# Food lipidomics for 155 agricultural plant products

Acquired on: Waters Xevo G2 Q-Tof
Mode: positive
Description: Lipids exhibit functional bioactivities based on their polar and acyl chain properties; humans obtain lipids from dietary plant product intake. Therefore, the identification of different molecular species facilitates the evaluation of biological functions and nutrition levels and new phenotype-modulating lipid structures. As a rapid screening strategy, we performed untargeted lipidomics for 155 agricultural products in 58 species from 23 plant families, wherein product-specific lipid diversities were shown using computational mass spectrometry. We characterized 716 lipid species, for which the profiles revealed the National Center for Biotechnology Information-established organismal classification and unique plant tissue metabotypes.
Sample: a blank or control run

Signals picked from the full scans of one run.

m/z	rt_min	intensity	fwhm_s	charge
271.275	3.87	1.2e2	3	-
183.104	3.87	1.3e2	1	-
688.490	3.87	2.8e2	3	-
393.296	3.87	1.9e2	2	-
172.958	3.87	1.5e2	3	-
139.052	3.88	2.5e2	2	-
419.313	3.88	1.8e2	2	-
237.118	3.88	1.4e2	2	-
714.497	3.88	2.6e2	2	-
690.488	3.88	2.0e2	3	-
392.292	3.89	5.4e2	4	-
481.478	3.89	2.7e2	4	-
130.054	3.89	1.5e2	2	-
279.163	3.90	4.8e2	1	-
199.166	3.90	2.3e2	4	-
197.005	3.90	2.2e2	3	-
265.145	3.90	1.5e2	2	-
118.088	3.90	3.8e2	2	-
419.320	3.90	2.5e2	2	-
392.283	3.90	5.3e2	2	-
171.152	3.91	3.6e2	4	-
171.139	3.91	3.2e2	2	-
167.033	3.91	5.6e2	3	-
462.140	3.91	4.9e2	1	-
371.317	3.91	2.2e2	2	-
130.050	3.91	2.0e2	3	-
217.104	3.91	1.9e2	2	-
447.115	3.91	1.8e2	3	-
251.126	3.91	1.8e2	3	-
129.106	3.91	1.6e2	5	-
138.075	3.91	1.5e2	3	-
153.128	3.92	3.2e2	2	-
157.087	3.92	2.5e2	1	-
297.078	3.92	1.3e2	2	-
199.178	3.92	1.9e2	3	-
715.530	3.92	1.2e2	2	-
429.242	3.93	1.8e2	2	-
139.123	3.93	2.6e2	2	-
279.158	3.93	4.4e2	3	-
171.108	3.93	1.3e2	3	-
191.074	3.94	1.9e2	4	-
279.097	3.95	1.3e2	3	-
575.510	3.95	3.9e2	2	-
209.076	3.95	2.1e2	3	-
155.977	3.96	1.6e2	4	-
177.059	3.96	1.5e2	2	-
445.116	3.96	2.0e2	2	-
158.156	3.97	2.4e2	3	-
169.131	3.97	2.4e2	2	-
338.343	3.98	5.0e2	1	-
279.155	3.98	3.7e2	2	-
712.486	3.98	1.7e2	2	-
183.106	3.98	1.4e2	2	-
207.161	3.98	5.2e2	3	-
197.003	3.99	2.4e2	3	-
130.053	3.99	2.1e2	2	-
338.339	4.00	4.0e2	3	-
219.178	4.00	1.5e2	2	-
279.159	4.00	3.7e2	2	-
714.501	4.00	4.4e2	2	-
253.182	4.01	1.6e2	3	-
428.392	4.01	1.5e2	2	-
199.173	4.02	2.9e2	2	-
169.083	4.02	2.2e2	3	-
139.123	4.02	1.5e2	2	-
371.315	4.02	1.4e2	4	-
690.524	4.03	2.2e2	2	-
251.126	4.03	2.6e2	2	-
129.100	4.03	1.2e2	2	-
172.957	4.03	1.4e2	1	-
450.354	4.04	2.9e2	1	-
144.984	4.04	2.6e2	2	-
756.550	4.04	2.6e2	1	-
427.375	4.05	4.4e2	6	-
371.102	4.05	1.6e2	2	-
413.268	4.05	3.7e2	2	-
169.133	4.05	1.3e2	3	-
427.363	4.06	2.2e2	3	-
207.167	4.06	2.0e2	2	-
716.531	4.06	1.2e2	2	-
315.240	4.06	1.4e2	2	-
279.092	4.07	1.9e2	3	-
714.485	4.07	1.5e2	1	-
394.348	4.08	2.0e2	5	-
690.492	4.09	2.4e2	1	-
413.259	4.09	1.9e2	2	-
566.378	4.09	1.7e2	2	-
171.146	4.10	3.2e2	5	-
392.277	4.10	2.3e2	2	-
450.359	4.10	2.1e2	1	-
368.386	4.10	3.0e2	3	-
211.135	4.10	1.5e2	2	-
712.472	4.10	1.5e2	3	-
169.088	4.10	1.3e2	2	-
413.275	4.11	2.3e2	3	-
714.528	4.11	2.0e2	2	-
129.097	4.11	2.0e2	1	-
279.156	4.12	4.8e2	2	-
169.129	4.12	1.9e2	3	-
139.044	4.13	1.8e2	3	-
130.045	4.13	1.3e2	3	-
318.135	4.13	1.4e2	2	-
338.333	4.14	2.3e2	3	-
449.344	4.14	3.1e2	1	-
195.111	4.14	1.2e2	2	-
129.102	4.16	2.1e2	6	-
158.156	4.16	1.8e2	2	-
159.071	4.16	1.2e2	1	-
169.127	4.16	2.5e2	3	-
191.066	4.16	1.8e2	2	-
714.529	4.16	1.4e2	2	-
130.048	4.17	1.5e2	2	-
199.166	4.17	3.2e2	3	-
318.141	4.17	1.7e2	2	-
338.335	4.18	3.2e2	1	-
156.111	4.18	1.4e2	3	-
207.152	4.18	2.4e2	3	-
171.141	4.18	2.0e2	2	-
129.094	4.19	2.6e2	2	-
219.167	4.19	1.9e2	4	-
241.203	4.20	2.3e2	4	-
118.084	4.20	1.5e2	2	-
690.526	4.20	1.3e2	2	-
759.587	4.20	1.2e2	1	-
144.983	4.20	2.6e2	4	-
279.159	4.20	4.2e2	3	-
197.003	4.21	2.2e2	3	-
213.152	4.21	1.4e2	3	-
371.308	4.21	1.3e2	3	-
171.126	4.21	3.2e2	1	-
169.086	4.21	2.8e2	1	-
413.266	4.21	1.9e2	4	-
172.953	4.21	1.2e2	3	-
158.149	4.22	1.9e2	2	-
209.080	4.22	4.6e2	3	-
758.541	4.22	1.9e2	2	-
758.563	4.23	2.8e2	1	-
715.521	4.23	1.5e2	3	-
237.111	4.23	1.3e2	4	-
155.969	4.23	1.9e2	4	-
717.536	4.23	1.7e2	2	-
392.284	4.24	5.2e2	2	-
139.048	4.24	1.5e2	2	-
688.497	4.24	1.8e2	3	-
712.509	4.24	1.5e2	1	-
129.106	4.25	1.4e2	3	-
158.153	4.25	1.4e2	1	-
427.383	4.26	2.5e2	2	-
419.315	4.26	2.3e2	3	-
130.052	4.26	1.9e2	4	-
251.124	4.26	1.9e2	1	-
279.159	4.26	4.6e2	3	-
129.098	4.26	1.3e2	3	-
153.126	4.26	1.2e2	3	-
392.290	4.27	4.3e2	2	-
207.161	4.27	3.4e2	2	-
758.578	4.27	2.7e2	2	-
714.510	4.27	2.1e2	6	-
177.055	4.27	1.3e2	2	-
413.257	4.27	1.3e2	4	-
199.167	4.27	1.6e2	4	-
691.514	4.28	2.7e2	2	-
169.130	4.28	2.4e2	2	-
139.077	4.28	2.1e2	1	-
241.195	4.30	3.0e2	1	-
118.085	4.30	2.0e2	2	-
219.169	4.30	1.5e2	3	-
427.391	4.30	1.2e2	2	-
690.513	4.30	2.4e2	3	-
427.371	4.31	4.7e2	2	-
167.029	4.31	4.4e2	4	-
258.111	4.31	1.6e2	4	-
207.160	4.32	2.8e2	2	-
413.265	4.32	2.0e2	1	-
419.315	4.32	2.0e2	3	-
305.250	4.32	1.7e2	1	-
199.163	4.32	1.4e2	2	-
130.045	4.32	1.6e2	1	-
139.071	4.32	3.2e2	2	-
191.064	4.33	1.3e2	2	-
182.984	4.33	1.3e2	3	-
195.121	4.33	1.6e2	3	-
172.958	4.34	1.4e2	5	-
199.170	4.34	3.1e2	2	-
139.048	4.34	2.0e2	2	-
125.104	4.34	1.9e2	2	-
217.101	4.35	1.5e2	3	-
338.348	4.35	2.1e2	3	-
279.159	4.36	5.3e2	4	-
413.264	4.36	2.1e2	1	-
241.203	4.36	4.3e2	1	-
251.129	4.36	1.3e2	4	-
129.100	4.38	4.0e2	3	-
413.271	4.38	2.4e2	2	-
139.125	4.38	2.0e2	2	-
690.501	4.38	1.9e2	4	-
714.486	4.38	1.3e2	3	-
167.025	4.38	5.3e2	1	-
714.520	4.38	1.9e2	1	-
566.385	4.38	2.0e2	1	-
182.980	4.38	1.8e2	1	-
393.295	4.39	1.8e2	3	-
130.050	4.39	1.2e2	3	-
427.373	4.39	2.8e2	1	-
199.166	4.39	1.9e2	2	-
198.155	4.39	1.5e2	5	-
155.977	4.39	1.5e2	3	-
539.168	4.40	1.5e2	3	-
241.204	4.40	1.8e2	3	-
688.481	4.40	1.6e2	2	-
427.382	4.41	2.6e2	4	-
689.499	4.41	2.1e2	2	-
758.564	4.41	1.8e2	2	-
167.033	4.41	4.4e2	11	-
149.935	4.41	4.2e2	1	-
392.269	4.42	4.3e2	3	-
338.338	4.42	3.8e2	3	-
195.119	4.42	3.7e2	2	-
209.083	4.42	1.5e2	2	-
155.972	4.45	1.6e2	4	-
186.046	4.45	1.4e2	5	-
171.147	4.46	4.6e2	4	-
169.085	4.46	3.2e2	2	-
209.081	4.46	2.8e2	2	-
207.160	4.46	2.5e2	4	-
131.032	4.46	1.9e2	1	-
219.176	4.46	1.5e2	6	-
906.524	4.47	4.5e2	2	-
251.127	4.47	1.6e2	2	-
171.151	4.47	3.8e2	2	-
714.507	4.47	3.6e2	2	-
392.288	4.48	5.5e2	3	-
199.170	4.48	3.1e2	4	-
156.112	4.48	1.6e2	3	-
129.103	4.49	1.8e2	4	-
130.046	4.49	1.6e2	3	-
155.117	4.49	1.4e2	5	-
279.158	4.50	3.1e2	5	-
413.270	4.50	1.9e2	7	-
690.510	4.51	3.2e2	5	-
171.116	4.51	2.7e2	2	-
392.282	4.51	4.6e2	2	-
209.075	4.51	1.5e2	2	-
450.368	4.51	1.3e2	2	-
712.510	4.51	1.2e2	3	-
177.056	4.52	2.8e2	2	-
199.156	4.52	1.3e2	2	-
169.132	4.53	2.0e2	5	-
171.148	4.53	4.3e2	2	-
171.128	4.53	2.5e2	1	-
146.982	4.54	2.2e2	2	-
427.378	4.55	4.4e2	2	-
209.083	4.55	3.2e2	4	-
338.353	4.56	2.7e2	2	-
139.045	4.56	1.8e2	2	-
196.997	4.56	1.3e2	2	-
566.391	4.57	1.6e2	3	-
167.036	4.57	3.5e2	2	-
691.505	4.58	1.6e2	3	-
188.196	4.58	1.4e2	1	-
338.347	4.59	2.5e2	4	-
198.160	4.59	2.2e2	2	-
155.971	4.60	1.6e2	2	-
251.133	4.60	1.3e2	3	-
199.173	4.60	2.6e2	2	-
130.047	4.61	2.5e2	3	-
129.101	4.61	2.2e2	3	-
241.207	4.61	1.9e2	2	-
197.000	4.61	1.8e2	3	-
169.130	4.62	1.5e2	8	-
283.158	4.62	1.3e2	1	-
638.283	4.62	1.4e2	2	-
714.510	4.63	1.5e2	5	-
392.288	4.63	5.0e2	7	-
118.083	4.63	1.2e2	3	-
207.162	4.64	2.0e2	8	-
688.493	4.64	1.4e2	4	-
559.519	4.65	5.3e2	3	-
684.652	4.65	4.3e2	1	-
419.311	4.65	2.2e2	3	-
209.078	4.65	1.3e2	4	-
670.654	4.66	4.0e2	5	-
427.378	4.66	2.7e2	6	-
597.608	4.66	3.4e2	4	-
684.684	4.67	3.3e2	3	-
582.600	4.67	2.3e2	6	-
575.490	4.67	1.8e2	4	-
685.663	4.67	1.4e2	5	-
597.618	4.68	2.2e2	5	-
714.537	4.69	1.3e2	2	-
234.057	4.70	1.3e2	6	-
167.034	4.71	3.8e2	2	-
714.495	4.71	2.4e2	4	-
280.155	4.72	2.1e2	3	-
171.152	4.72	2.1e2	2	-
169.125	4.72	1.7e2	3	-
413.265	4.73	2.7e2	1	-
171.143	4.73	2.5e2	4	-
371.098	4.73	2.1e2	2	-
129.102	4.73	1.9e2	2	-
199.000	4.73	1.2e2	3	-
155.973	4.74	1.6e2	3	-
538.522	4.75	2.8e2	2	-
167.028	4.75	2.7e2	2	-
688.508	4.75	1.4e2	3	-
198.158	4.76	1.6e2	4	-
209.081	4.76	3.2e2	2	-
690.493	4.76	3.1e2	2	1
171.148	4.77	3.8e2	3	-
234.059	4.78	1.7e2	3	-
712.498	4.78	1.3e2	3	-
338.335	4.79	3.3e2	3	-
217.103	4.79	2.3e2	1	-
191.065	4.79	1.8e2	3	-
305.258	4.79	1.7e2	2	-
715.515	4.79	1.4e2	4	-
207.160	4.79	1.9e2	1	-
219.176	4.80	1.8e2	2	-
427.376	4.80	1.6e2	3	-
129.102	4.81	2.8e2	2	-
719.463	4.81	1.7e2	2	-
139.043	4.81	1.5e2	2	-
187.126	4.81	1.2e2	2	-
690.505	4.82	4.2e2	2	-
197.007	4.82	1.3e2	2	-
279.084	4.82	1.4e2	3	-
279.162	4.83	3.2e2	2	-
427.380	4.84	3.4e2	3	-
216.031	4.84	1.2e2	1	-
219.177	4.84	2.6e2	2	-
195.136	4.84	2.1e2	2	-
173.080	4.84	1.7e2	2	-
199.003	4.84	1.2e2	3	-
171.149	4.85	3.1e2	2	-
167.033	4.85	4.1e2	8	-
199.168	4.85	1.5e2	2	-
174.962	4.86	1.7e2	2	-
171.129	4.86	1.4e2	2	-
207.152	4.87	3.3e2	2	-
130.049	4.87	2.0e2	3	-
196.998	4.87	1.8e2	3	-
695.457	4.87	1.7e2	3	-
1196.855	4.87	4.3e2	2	-
690.517	4.87	2.1e2	4	-
169.086	4.87	1.5e2	6	-
611.191	4.88	4.2e2	2	-
209.078	4.88	2.6e2	3	-
129.103	4.88	2.2e2	2	-
392.284	4.88	5.2e2	5	-
199.175	4.88	2.1e2	2	-
427.370	4.88	2.0e2	2	-
413.275	4.89	2.1e2	2	-
551.549	4.89	3.8e2	2	-
523.475	4.89	1.8e2	2	-
169.126	4.90	3.3e2	3	-
612.187	4.90	3.2e2	3	-
187.129	4.90	2.1e2	2	-
371.316	4.90	1.5e2	1	-
191.068	4.90	1.3e2	5	-
715.548	4.90	1.4e2	2	-
613.180	4.91	2.8e2	1	-
338.345	4.91	2.5e2	1	-
167.037	4.91	2.4e2	2	-
691.516	4.91	1.6e2	3	-
714.479	4.92	1.8e2	2	-
198.156	4.92	1.6e2	3	-
261.143	4.92	2.8e2	2	-
198.167	4.92	1.5e2	2	-
688.475	4.93	2.2e2	3	-
228.194	4.93	1.3e2	3	-
209.084	4.93	4.2e2	2	-
710.484	4.93	1.9e2	2	-
1195.786	4.93	1.6e2	2	-
131.035	4.93	1.5e2	3	-
251.129	4.94	2.5e2	2	-
129.098	4.94	2.1e2	2	-
427.385	4.94	1.9e2	2	-
171.149	4.94	3.1e2	4	-
199.171	4.95	2.4e2	2	-
129.104	4.95	1.9e2	4	-
612.179	4.95	1.8e2	2	-
419.323	4.95	1.5e2	2	-
130.048	4.95	2.2e2	3	-
239.156	4.95	1.6e2	2	-
714.518	4.95	3.4e2	2	-
118.089	4.95	2.4e2	2	-
392.293	4.96	4.7e2	5	-
156.138	4.97	1.4e2	2	-
169.130	4.97	2.4e2	2	-
155.107	4.97	1.6e2	2	-
207.161	4.98	2.4e2	4	-
241.204	4.98	4.4e2	1	-
715.513	4.98	1.9e2	2	-
188.195	4.99	3.3e2	1	-
139.047	4.99	2.2e2	3	-
419.305	4.99	3.5e2	1	-
338.346	4.99	3.1e2	3	-
195.139	5.00	4.8e2	2	-
199.173	5.00	2.6e2	2	-
169.086	5.00	1.3e2	2	-
